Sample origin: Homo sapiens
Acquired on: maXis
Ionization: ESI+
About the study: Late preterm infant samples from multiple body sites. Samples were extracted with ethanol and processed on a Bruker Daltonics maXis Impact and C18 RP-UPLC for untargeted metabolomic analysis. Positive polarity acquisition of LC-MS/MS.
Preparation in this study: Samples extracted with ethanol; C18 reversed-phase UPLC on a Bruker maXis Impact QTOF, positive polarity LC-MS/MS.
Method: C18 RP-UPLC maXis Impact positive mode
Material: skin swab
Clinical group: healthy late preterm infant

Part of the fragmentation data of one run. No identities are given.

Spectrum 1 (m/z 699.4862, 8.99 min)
```
699.4844[1.00]
117.0955[0.02]
697.4725[0.02]
563.3774[0.01]
175.1353[0.01]
679.4675[0.01]
389.2576[0.01]
505.3395[0.01]
621.4225[0.01]
331.2145[0.01]
459.3246[0.01]
349.1862[0.01]
186.1276[0.01]
447.3000[0.01]
337.1081[0.01]
401.2378[0.01]
```

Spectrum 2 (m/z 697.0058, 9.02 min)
```
693.4603[1.00]
563.3832[0.87]
447.2945[0.71]
117.0930[0.71]
505.3385[0.71]
175.1365[0.64]
694.4863[0.60]
337.1047[0.58]
389.2581[0.56]
695.4707[0.50]
331.2123[0.50]
679.4704[0.41]
694.4457[0.39]
115.0764[0.36]
157.1246[0.35]
313.2038[0.35]
```

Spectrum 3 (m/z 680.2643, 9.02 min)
```
365.1404[1.00]
337.1088[0.48]
366.1432[0.21]
338.1136[0.09]
117.0926[0.06]
108.0876[0.05]
175.1360[0.04]
99.0820[0.03]
```

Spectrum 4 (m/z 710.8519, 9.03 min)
```
365.1389[1.00]
366.1434[0.37]
337.1116[0.15]
108.0865[0.12]
708.4936[0.10]
157.1283[0.08]
233.1798[0.08]
367.1476[0.07]
137.1111[0.06]
117.0915[0.06]
505.3364[0.06]
707.9681[0.05]
99.0826[0.05]
707.4809[0.05]
166.1311[0.05]
563.3832[0.05]
447.3044[0.04]
175.1320[0.04]
291.2222[0.04]
143.1107[0.04]
115.0771[0.03]
```

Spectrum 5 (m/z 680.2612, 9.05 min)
```
365.1407[1.00]
337.1085[0.49]
366.1443[0.22]
338.1130[0.09]
117.0927[0.06]
175.1351[0.04]
367.1427[0.04]
115.0770[0.03]
```

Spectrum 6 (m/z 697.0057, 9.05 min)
```
384.3311[1.00]
401.3559[0.63]
665.6047[0.36]
505.3414[0.14]
679.4636[0.14]
447.3047[0.13]
175.1377[0.11]
337.1028[0.10]
389.2563[0.10]
131.0913[0.09]
355.2993[0.09]
186.1257[0.09]
694.4592[0.09]
331.2140[0.09]
385.3231[0.08]
365.1367[0.08]
693.4697[0.08]
666.6119[0.08]
99.0832[0.07]
402.3597[0.07]
```

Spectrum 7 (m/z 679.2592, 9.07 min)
```
365.1406[1.00]
337.1090[0.45]
366.1427[0.21]
338.1125[0.09]
117.0920[0.04]
677.4463[0.04]
```

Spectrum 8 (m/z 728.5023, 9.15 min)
```
728.5051[1.00]
725.5010[0.23]
725.8361[0.23]
726.1703[0.20]
726.5102[0.08]
724.9660[0.05]
726.8397[0.04]
621.4221[0.03]
175.1342[0.02]
157.1012[0.02]
389.2611[0.02]
725.9735[0.02]
313.2040[0.01]
679.4561[0.01]
725.6049[0.01]
```

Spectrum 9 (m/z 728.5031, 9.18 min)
```
728.5045[1.00]
725.8359[0.14]
725.5009[0.11]
726.1702[0.09]
726.5045[0.06]
724.9767[0.03]
726.8390[0.02]
117.0940[0.01]
447.2949[0.01]
505.3393[0.01]
621.4196[0.01]
175.1314[0.01]
725.5723[0.01]
563.3798[0.01]
680.4661[0.01]
157.1196[0.01]
389.2554[0.01]
448.2965[0.01]
186.1253[0.01]
679.4725[0.01]
679.4253[0.01]
197.1198[0.01]
```

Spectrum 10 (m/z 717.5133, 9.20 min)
```
447.2968[1.00]
389.2554[0.96]
505.3387[0.92]
563.3843[0.79]
117.0931[0.75]
621.4259[0.58]
175.1355[0.58]
679.4670[0.52]
186.1266[0.34]
313.2030[0.33]
331.2137[0.32]
233.1789[0.30]
506.3454[0.27]
157.1048[0.26]
448.3015[0.24]
622.4268[0.23]
115.0758[0.21]
390.2582[0.21]
371.2443[0.20]
564.3870[0.20]
157.1232[0.20]
561.3648[0.20]
```

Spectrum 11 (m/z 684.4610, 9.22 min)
```
684.4601[1.00]
381.3921[0.19]
646.6385[0.16]
338.1106[0.15]
366.1473[0.15]
367.1451[0.15]
680.9474[0.15]
365.1383[0.14]
645.6401[0.13]
337.1125[0.11]
681.4363[0.10]
382.3904[0.07]
368.1503[0.06]
295.0076[0.06]
661.9672[0.05]
661.4617[0.05]
339.1167[0.05]
```

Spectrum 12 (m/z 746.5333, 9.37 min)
```
447.2960[1.00]
505.3413[0.70]
117.0914[0.69]
563.3824[0.63]
389.2565[0.62]
621.4202[0.57]
679.4647[0.49]
175.1348[0.44]
157.1228[0.38]
737.5073[0.37]
186.1255[0.35]
371.2435[0.34]
233.1759[0.22]
331.2140[0.21]
744.8486[0.21]
503.3249[0.20]
313.1997[0.19]
291.2191[0.18]
622.4287[0.16]
448.3009[0.16]
564.3904[0.15]
680.4524[0.15]
```

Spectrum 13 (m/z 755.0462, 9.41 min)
```
563.3811[1.00]
505.3386[0.97]
447.2964[0.79]
389.2567[0.79]
117.0947[0.68]
175.1355[0.57]
448.3008[0.54]
186.1259[0.54]
621.4208[0.54]
679.4659[0.52]
737.5106[0.44]
157.1211[0.43]
564.3907[0.42]
390.2580[0.35]
115.0775[0.31]
751.5308[0.30]
506.3435[0.29]
622.4254[0.27]
331.2121[0.23]
313.2053[0.22]
738.5125[0.22]
751.9760[0.22]
```

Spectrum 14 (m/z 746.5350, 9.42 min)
```
117.0927[1.00]
447.2969[0.92]
505.3407[0.83]
389.2542[0.79]
563.3820[0.75]
679.4658[0.57]
621.4255[0.52]
175.1342[0.52]
115.0774[0.43]
737.5126[0.36]
448.2993[0.34]
233.1769[0.32]
157.1088[0.30]
157.1209[0.29]
313.2022[0.27]
331.2158[0.24]
186.1267[0.23]
744.8508[0.21]
503.3255[0.21]
680.4709[0.20]
445.2842[0.20]
622.4267[0.19]
```

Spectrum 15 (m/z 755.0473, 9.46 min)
```
447.2976[1.00]
389.2528[0.54]
313.2043[0.49]
117.0926[0.42]
621.4188[0.42]
186.1268[0.42]
505.3388[0.41]
737.4995[0.39]
563.3770[0.38]
561.3644[0.33]
445.2404[0.31]
175.1363[0.30]
99.0836[0.27]
751.4801[0.25]
564.3876[0.24]
752.5013[0.23]
157.1049[0.22]
679.4547[0.22]
735.4951[0.22]
215.1468[0.20]
448.3011[0.20]
622.4289[0.20]
```

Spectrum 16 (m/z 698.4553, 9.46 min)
```
698.4578[1.00]
227.1340[0.07]
675.9637[0.04]
87.0450[0.04]
695.4936[0.04]
101.0618[0.04]
337.1045[0.03]
384.3251[0.03]
511.3990[0.03]
```

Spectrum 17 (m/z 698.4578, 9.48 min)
```
698.4544[1.00]
384.3317[0.09]
675.4597[0.06]
115.0782[0.05]
676.4435[0.05]
695.4752[0.05]
675.9572[0.05]
337.1092[0.04]
233.1748[0.04]
415.2426[0.04]
695.5439[0.04]
397.2254[0.04]
```

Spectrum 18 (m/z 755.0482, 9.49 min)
```
447.2952[1.00]
563.3873[0.86]
175.1340[0.76]
505.3440[0.74]
737.5186[0.73]
621.4244[0.68]
291.2245[0.59]
679.4698[0.57]
233.1784[0.55]
751.5190[0.50]
622.4293[0.49]
389.2507[0.46]
117.0914[0.46]
```

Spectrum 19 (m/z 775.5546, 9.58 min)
```
447.2969[1.00]
505.3391[0.89]
389.2547[0.88]
117.0922[0.85]
563.3811[0.81]
621.4238[0.75]
679.4672[0.56]
175.1345[0.46]
186.1268[0.39]
233.1777[0.37]
737.5115[0.36]
506.3417[0.35]
157.1230[0.34]
157.1069[0.29]
331.2121[0.28]
680.4642[0.28]
313.2003[0.27]
115.0790[0.22]
448.3009[0.22]
738.5187[0.22]
622.4293[0.22]
564.3837[0.20]
```

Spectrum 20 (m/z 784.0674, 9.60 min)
```
505.3378[1.00]
447.2973[0.82]
389.2547[0.70]
563.3831[0.65]
725.8297[0.56]
175.1348[0.55]
233.1777[0.53]
186.1263[0.50]
679.4673[0.49]
621.4286[0.47]
448.3018[0.47]
337.1071[0.46]
215.1448[0.44]
99.0816[0.41]
506.3393[0.41]
725.4955[0.40]
737.5106[0.39]
117.0926[0.37]
313.2017[0.34]
445.2318[0.34]
115.0789[0.31]
157.1049[0.30]
```

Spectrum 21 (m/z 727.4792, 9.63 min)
```
727.4749[1.00]
725.8326[0.60]
725.5056[0.46]
117.0923[0.13]
175.1335[0.11]
87.0441[0.08]
108.0875[0.08]
704.4749[0.06]
137.1073[0.06]
447.3000[0.06]
679.4707[0.04]
704.9727[0.04]
389.2597[0.04]
99.0833[0.04]
233.1798[0.04]
337.1021[0.04]
```

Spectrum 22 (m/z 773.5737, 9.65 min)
```
389.2556[1.00]
563.3813[0.95]
447.2963[0.87]
505.3409[0.73]
117.0936[0.67]
771.5233[0.62]
772.0256[0.59]
679.4636[0.58]
621.4221[0.54]
115.0772[0.49]
157.1057[0.47]
175.1341[0.42]
331.2110[0.41]
233.1785[0.39]
737.5045[0.36]
445.2804[0.30]
680.4700[0.30]
619.4037[0.29]
186.1258[0.28]
506.3415[0.28]
561.3685[0.27]
503.3203[0.27]
```

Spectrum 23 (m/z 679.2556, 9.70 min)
```
365.1400[1.00]
337.1073[0.51]
366.1453[0.19]
338.1129[0.12]
367.1421[0.03]
```

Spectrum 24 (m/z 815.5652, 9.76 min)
```
815.5673[1.00]
505.3386[0.02]
337.1112[0.01]
679.4575[0.01]
737.5108[0.01]
331.2134[0.01]
563.3835[0.01]
389.2506[0.01]
621.4326[0.01]
371.2455[0.01]
157.1292[0.01]
186.1306[0.01]
447.2938[0.01]
738.5035[0.01]
117.0910[0.01]
448.2955[0.01]
795.5471[0.01]
619.4052[0.01]
291.2144[0.01]
157.0992[0.01]
```

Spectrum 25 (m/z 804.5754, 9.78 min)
```
447.2948[1.00]
505.3408[0.77]
563.3819[0.75]
621.4257[0.73]
389.2549[0.72]
117.0917[0.65]
175.1345[0.60]
679.4632[0.59]
737.5068[0.47]
186.1264[0.45]
233.1771[0.38]
795.5475[0.38]
331.2145[0.30]
115.0758[0.28]
738.5165[0.25]
157.1238[0.25]
371.2465[0.22]
157.1064[0.22]
564.3826[0.21]
506.3434[0.21]
745.1856[0.21]
313.2036[0.20]
```

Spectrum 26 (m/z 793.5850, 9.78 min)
```
175.1356[1.00]
117.0921[0.99]
108.0871[0.92]
157.1237[0.55]
137.1078[0.50]
233.1783[0.49]
115.0769[0.40]
87.0457[0.33]
99.0815[0.27]
166.1289[0.23]
425.3105[0.15]
176.1410[0.12]
118.0972[0.10]
173.1175[0.09]
251.1884[0.09]
204.1549[0.08]
159.1411[0.08]
349.2552[0.08]
309.2328[0.08]
195.1539[0.08]
367.2791[0.07]
368.2722[0.06]
```

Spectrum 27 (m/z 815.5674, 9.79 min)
```
815.5676[1.00]
447.2952[0.02]
505.3388[0.02]
563.3804[0.02]
337.1065[0.01]
175.1362[0.01]
679.4648[0.01]
117.0924[0.01]
621.4124[0.01]
389.2582[0.01]
313.2045[0.01]
448.3016[0.01]
186.1250[0.01]
157.1075[0.01]
233.1777[0.01]
506.3398[0.01]
115.0759[0.01]
176.1367[0.01]
331.2151[0.01]
737.5035[0.01]
99.0815[0.01]
244.1693[0.01]
```

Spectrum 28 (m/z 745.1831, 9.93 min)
```
745.1839[1.00]
262.2580[0.08]
467.3099[0.05]
438.2924[0.04]
117.0933[0.04]
263.2602[0.03]
447.2928[0.03]
679.4663[0.03]
554.8824[0.03]
496.3416[0.03]
467.8235[0.03]
175.1333[0.03]
563.3834[0.03]
186.1250[0.03]
313.1952[0.03]
583.3940[0.03]
525.8589[0.03]
429.2912[0.02]
474.3193[0.02]
562.5226[0.02]
544.5255[0.02]
300.2943[0.02]
```

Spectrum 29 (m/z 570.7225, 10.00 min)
```
570.7209[1.00]
174.0745[0.07]
568.4950[0.06]
155.0820[0.05]
203.0927[0.03]
481.2415[0.03]
262.1369[0.02]
249.0641[0.02]
209.0339[0.02]
261.1301[0.02]
307.0961[0.02]
```

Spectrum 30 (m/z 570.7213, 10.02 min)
```
570.7209[1.00]
174.0735[0.06]
203.0950[0.05]
175.0708[0.04]
261.1373[0.04]
262.1409[0.03]
155.0818[0.03]
249.0655[0.03]
183.0778[0.03]
568.4961[0.03]
447.2945[0.02]
232.1143[0.02]
551.4887[0.02]
563.3881[0.02]
389.2545[0.02]
```

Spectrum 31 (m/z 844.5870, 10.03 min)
```
844.5867[1.00]
621.4264[0.02]
447.3026[0.02]
117.0933[0.02]
795.5554[0.01]
337.1095[0.01]
389.2558[0.01]
186.1268[0.01]
563.3668[0.01]
233.1798[0.01]
737.5054[0.01]
564.3862[0.01]
215.1528[0.01]
679.4714[0.01]
505.3400[0.01]
99.0843[0.01]
622.4288[0.01]
506.3440[0.01]
157.1085[0.01]
448.2956[0.01]
```

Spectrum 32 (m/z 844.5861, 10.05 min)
```
844.5868[1.00]
505.3368[0.02]
215.1428[0.02]
175.1378[0.01]
679.4661[0.01]
737.5038[0.01]
621.4211[0.01]
447.2982[0.01]
157.1232[0.01]
795.5567[0.01]
115.0782[0.01]
738.5157[0.01]
117.0927[0.01]
186.1255[0.01]
563.3786[0.01]
448.2968[0.01]
```

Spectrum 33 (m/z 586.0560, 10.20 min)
```
558.0200[1.00]
438.2914[0.89]
409.2703[0.85]
389.2534[0.83]
447.2949[0.81]
496.3335[0.61]
505.3341[0.60]
380.2505[0.55]
351.2258[0.52]
467.3147[0.50]
438.7950[0.45]
380.7478[0.42]
313.2007[0.42]
117.0900[0.39]
467.8101[0.37]
586.0518[0.34]
390.2537[0.33]
232.1159[0.30]
371.2430[0.30]
409.7722[0.29]
448.3014[0.29]
157.1072[0.29]
```

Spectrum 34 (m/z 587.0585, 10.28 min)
```
558.0216[1.00]
203.0948[0.49]
155.0802[0.45]
174.0728[0.37]
563.3808[0.29]
232.1141[0.27]
175.0732[0.25]
475.9908[0.21]
262.1235[0.18]
117.0896[0.17]
409.2636[0.17]
468.3189[0.17]
371.2383[0.17]
409.7713[0.16]
351.7323[0.15]
115.0779[0.15]
587.0506[0.15]
```

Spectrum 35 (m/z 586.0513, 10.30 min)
```
558.0205[1.00]
438.2908[0.87]
586.0560[0.84]
380.2472[0.56]
467.3101[0.55]
389.2541[0.53]
447.2977[0.49]
351.2242[0.43]
409.2720[0.38]
313.2031[0.34]
117.0896[0.32]
409.7764[0.31]
232.1163[0.31]
505.3372[0.30]
438.7952[0.26]
371.2401[0.24]
559.0288[0.23]
496.3352[0.23]
525.3484[0.21]
380.7530[0.20]
203.0920[0.20]
351.7328[0.19]
```

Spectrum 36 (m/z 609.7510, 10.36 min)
```
609.7501[1.00]
117.0908[0.03]
249.0616[0.03]
563.3781[0.03]
389.2501[0.02]
233.1143[0.02]
351.2270[0.02]
```

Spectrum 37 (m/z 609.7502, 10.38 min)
```
609.7504[1.00]
467.3135[0.02]
447.3020[0.02]
174.0764[0.02]
505.3398[0.02]
203.0899[0.02]
438.2902[0.02]
249.0675[0.01]
155.0609[0.01]
232.1172[0.01]
262.1380[0.01]
209.0394[0.01]
371.2427[0.01]
563.3765[0.01]
496.3353[0.01]
```

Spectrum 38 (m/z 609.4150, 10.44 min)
```
609.4153[1.00]
389.2560[0.02]
174.0727[0.02]
447.2996[0.02]
117.0925[0.02]
261.1355[0.01]
249.0634[0.01]
232.1165[0.01]
203.0942[0.01]
505.3383[0.01]
438.2903[0.01]
563.3792[0.01]
448.2923[0.01]
233.1139[0.01]
351.2266[0.01]
481.2219[0.01]
262.1321[0.01]
331.2123[0.01]
175.0752[0.01]
467.8176[0.01]
409.2709[0.01]
539.2722[0.01]
```

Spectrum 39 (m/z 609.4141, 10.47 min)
```
609.4142[1.00]
174.0747[0.03]
563.3860[0.02]
233.1135[0.02]
232.1163[0.02]
447.2912[0.02]
505.3427[0.02]
117.0918[0.02]
155.0813[0.02]
438.2894[0.02]
249.0662[0.02]
389.2544[0.01]
203.0972[0.01]
409.2685[0.01]
365.1548[0.01]
261.1399[0.01]
313.2024[0.01]
175.1313[0.01]
467.3071[0.01]
234.1116[0.01]
175.0734[0.01]
247.0514[0.01]
```

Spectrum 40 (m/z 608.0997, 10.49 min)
```
261.1386[1.00]
232.1118[0.91]
155.0803[0.84]
249.0673[0.79]
174.0724[0.73]
505.3418[0.70]
203.0918[0.70]
117.0921[0.57]
389.2436[0.55]
447.2977[0.53]
204.0914[0.46]
251.0663[0.46]
233.1116[0.45]
563.3793[0.43]
605.4156[0.40]
99.0831[0.39]
233.1703[0.36]
545.3647[0.36]
175.1394[0.36]
539.2755[0.35]
319.1800[0.35]
307.1114[0.34]
```

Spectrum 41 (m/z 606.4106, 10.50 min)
```
232.1168[1.00]
203.0938[0.84]
438.2902[0.82]
174.0759[0.77]
389.2513[0.76]
505.3340[0.69]
155.0776[0.67]
409.2639[0.64]
481.2336[0.57]
563.3725[0.55]
117.0921[0.49]
313.1987[0.45]
438.7952[0.45]
233.1167[0.44]
467.3054[0.44]
261.1384[0.43]
496.3310[0.43]
564.3833[0.42]
175.1358[0.41]
447.2828[0.38]
204.0946[0.38]
175.0704[0.36]
```

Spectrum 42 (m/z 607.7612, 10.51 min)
```
203.0967[1.00]
155.0819[0.71]
232.1161[0.71]
117.0927[0.67]
261.1405[0.65]
174.0729[0.64]
389.2493[0.57]
447.2961[0.49]
175.1349[0.45]
249.0633[0.43]
605.4230[0.42]
439.2766[0.35]
154.0573[0.31]
175.0711[0.31]
290.1617[0.31]
371.2411[0.31]
563.3847[0.31]
481.2314[0.29]
505.3383[0.29]
186.1255[0.28]
```

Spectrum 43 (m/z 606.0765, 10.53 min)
```
438.2896[1.00]
203.0940[0.86]
505.3320[0.75]
563.3741[0.73]
447.3036[0.71]
467.8090[0.70]
117.0910[0.68]
232.1157[0.65]
389.2463[0.64]
409.7670[0.63]
380.2428[0.62]
496.8179[0.62]
175.1363[0.57]
174.0714[0.50]
290.1650[0.50]
409.2749[0.44]
448.2979[0.43]
331.2066[0.43]
467.3149[0.42]
99.0820[0.41]
603.4060[0.40]
261.1362[0.37]
```

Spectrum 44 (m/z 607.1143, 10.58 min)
```
117.0911[1.00]
175.1364[0.67]
87.0462[0.59]
157.1243[0.45]
174.0720[0.43]
108.0860[0.39]
99.0803[0.36]
261.1365[0.33]
261.1125[0.27]
```

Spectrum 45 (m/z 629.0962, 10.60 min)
```
629.0969[1.00]
505.3365[0.02]
621.4221[0.02]
409.2697[0.02]
447.2997[0.02]
563.3751[0.02]
409.7785[0.01]
622.4265[0.01]
438.2916[0.01]
554.3747[0.01]
175.0730[0.01]
203.0946[0.01]
379.2422[0.01]
204.0988[0.01]
209.0304[0.01]
174.0717[0.01]
175.1371[0.01]
380.2502[0.01]
233.1102[0.01]
307.1060[0.01]
351.2299[0.01]
445.2845[0.01]
```

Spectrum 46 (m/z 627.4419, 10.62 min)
```
624.0347[1.00]
625.0377[0.16]
505.3399[0.10]
380.2502[0.09]
542.0115[0.09]
621.4182[0.08]
447.2956[0.08]
232.1161[0.07]
203.0941[0.07]
479.9997[0.06]
467.3163[0.06]
624.3860[0.06]
174.0739[0.05]
117.0924[0.05]
155.0818[0.05]
623.0292[0.05]
331.2075[0.04]
563.3809[0.04]
261.1423[0.04]
186.1251[0.04]
249.0613[0.04]
233.1130[0.04]
```

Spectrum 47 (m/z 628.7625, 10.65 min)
```
628.7622[1.00]
505.3365[0.03]
447.2935[0.03]
174.0730[0.02]
438.2890[0.02]
232.1151[0.02]
621.4240[0.02]
389.2500[0.02]
467.8134[0.02]
467.3052[0.02]
409.2692[0.02]
203.0945[0.02]
249.0669[0.02]
380.2477[0.01]
563.3752[0.01]
204.0920[0.01]
351.2293[0.01]
409.7675[0.01]
175.1331[0.01]
175.0737[0.01]
307.0987[0.01]
438.7914[0.01]
```

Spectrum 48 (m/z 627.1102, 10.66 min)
```
624.0371[1.00]
625.0392[0.14]
623.0359[0.08]
447.2981[0.07]
203.0942[0.07]
542.0145[0.06]
505.3404[0.06]
117.0932[0.06]
174.0743[0.05]
232.1149[0.05]
621.4323[0.05]
541.0150[0.04]
467.3123[0.04]
563.3798[0.04]
438.2860[0.04]
155.0769[0.04]
560.0139[0.04]
438.7964[0.03]
380.2480[0.03]
624.3823[0.03]
409.2676[0.03]
622.4266[0.03]
```

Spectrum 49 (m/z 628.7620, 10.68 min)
```
628.7620[1.00]
447.2977[0.03]
203.0939[0.02]
438.2895[0.02]
175.0721[0.02]
409.2707[0.02]
313.2049[0.02]
249.0640[0.02]
505.3369[0.01]
380.2448[0.01]
563.3799[0.01]
621.4167[0.01]
174.0756[0.01]
117.0899[0.01]
155.0804[0.01]
525.3524[0.01]
389.2577[0.01]
622.4230[0.01]
232.1182[0.01]
261.1405[0.01]
331.2112[0.01]
506.3435[0.01]
```

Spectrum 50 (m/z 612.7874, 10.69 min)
```
108.0871[1.00]
117.0923[0.59]
175.1341[0.52]
389.2524[0.46]
447.2937[0.45]
157.1228[0.39]
137.1069[0.39]
87.0451[0.38]
115.0769[0.35]
563.3800[0.32]
233.1763[0.32]
505.3364[0.30]
166.1317[0.27]
99.0818[0.23]
331.2124[0.15]
291.2210[0.14]
387.2384[0.13]
609.4152[0.12]
545.3644[0.12]
79.0658[0.11]
390.2570[0.11]
186.1300[0.11]
```

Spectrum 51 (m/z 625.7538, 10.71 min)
```
623.0350[1.00]
622.0327[0.98]
624.0361[0.19]
540.0092[0.17]
541.0103[0.09]
477.9932[0.07]
558.0204[0.05]
475.9957[0.05]
393.9732[0.04]
455.9912[0.04]
413.9791[0.03]
```

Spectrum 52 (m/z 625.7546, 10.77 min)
```
623.0350[1.00]
622.0316[0.92]
624.0374[0.18]
540.0085[0.15]
541.0135[0.08]
477.9913[0.07]
558.0199[0.05]
475.9966[0.04]
393.9721[0.04]
455.9881[0.04]
413.9814[0.04]
415.9751[0.03]
559.0233[0.03]
```

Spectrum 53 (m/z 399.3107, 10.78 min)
```
399.3121[1.00]
115.9635[0.10]
116.9712[0.06]
149.9891[0.05]
```

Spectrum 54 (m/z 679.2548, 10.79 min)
```
365.1382[1.00]
337.1066[0.62]
366.1419[0.15]
338.1115[0.13]
677.4177[0.06]
288.8810[0.05]
```

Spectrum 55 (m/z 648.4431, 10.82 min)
```
648.4436[1.00]
337.1064[0.24]
409.2717[0.03]
505.3412[0.02]
389.2553[0.02]
117.0923[0.02]
438.2913[0.02]
621.4183[0.02]
313.2018[0.02]
174.0738[0.02]
351.2288[0.02]
438.7907[0.02]
338.1132[0.02]
447.2997[0.02]
351.7373[0.02]
563.3926[0.02]
232.1100[0.02]
496.3399[0.02]
204.0931[0.02]
115.0746[0.01]
467.3091[0.01]
186.1254[0.01]
```

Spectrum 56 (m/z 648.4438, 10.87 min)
```
648.4434[1.00]
337.1056[0.12]
621.4213[0.03]
505.3399[0.03]
447.2941[0.03]
563.3771[0.03]
438.2906[0.03]
380.2476[0.02]
338.1096[0.02]
409.2686[0.02]
389.2476[0.02]
525.3502[0.01]
496.3341[0.01]
438.7901[0.01]
117.0913[0.01]
174.0711[0.01]
467.8110[0.01]
467.3102[0.01]
503.3227[0.01]
506.3484[0.01]
351.2287[0.01]
175.1358[0.01]
```

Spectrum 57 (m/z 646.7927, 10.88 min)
```
337.1067[1.00]
389.2520[0.57]
409.2686[0.50]
621.4222[0.49]
447.2957[0.41]
438.2935[0.41]
505.3399[0.40]
496.3362[0.40]
313.1995[0.39]
467.3125[0.39]
563.3757[0.38]
117.0931[0.31]
232.1134[0.29]
380.2556[0.28]
174.0739[0.28]
448.3063[0.26]
525.3542[0.24]
175.1379[0.24]
342.2293[0.22]
496.8326[0.22]
622.4262[0.22]
506.3442[0.20]
```

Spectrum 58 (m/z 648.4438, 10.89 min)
```
648.4445[1.00]
337.1056[0.07]
621.4241[0.03]
447.2945[0.03]
389.2520[0.02]
438.2903[0.02]
467.3106[0.02]
563.3793[0.02]
409.2665[0.02]
505.3374[0.02]
380.2452[0.02]
313.2031[0.02]
525.3550[0.02]
117.0926[0.01]
622.4184[0.01]
438.7892[0.01]
351.2267[0.01]
448.2917[0.01]
390.2572[0.01]
204.0951[0.01]
338.1065[0.01]
496.3359[0.01]
```

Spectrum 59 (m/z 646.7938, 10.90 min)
```
337.1075[1.00]
467.3078[0.71]
447.2940[0.63]
621.4219[0.60]
563.3791[0.59]
505.3354[0.57]
438.2874[0.53]
389.2536[0.52]
409.2702[0.47]
380.2453[0.42]
496.3326[0.40]
174.0744[0.32]
342.2217[0.31]
203.0932[0.28]
371.2444[0.28]
215.1518[0.26]
409.7647[0.25]
525.3497[0.24]
261.1337[0.23]
186.1264[0.22]
506.3370[0.21]
232.1168[0.21]
```

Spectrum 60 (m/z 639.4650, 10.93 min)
```
409.2670[1.00]
438.2892[0.91]
447.2950[0.80]
467.3123[0.74]
389.2524[0.65]
380.2486[0.62]
525.3516[0.51]
496.3342[0.48]
351.2273[0.41]
438.7922[0.39]
563.3771[0.39]
505.3365[0.38]
117.0920[0.37]
467.8129[0.34]
409.7730[0.34]
371.2412[0.30]
380.7484[0.29]
186.1278[0.29]
331.2105[0.28]
175.1358[0.26]
313.2029[0.25]
233.1756[0.25]
```
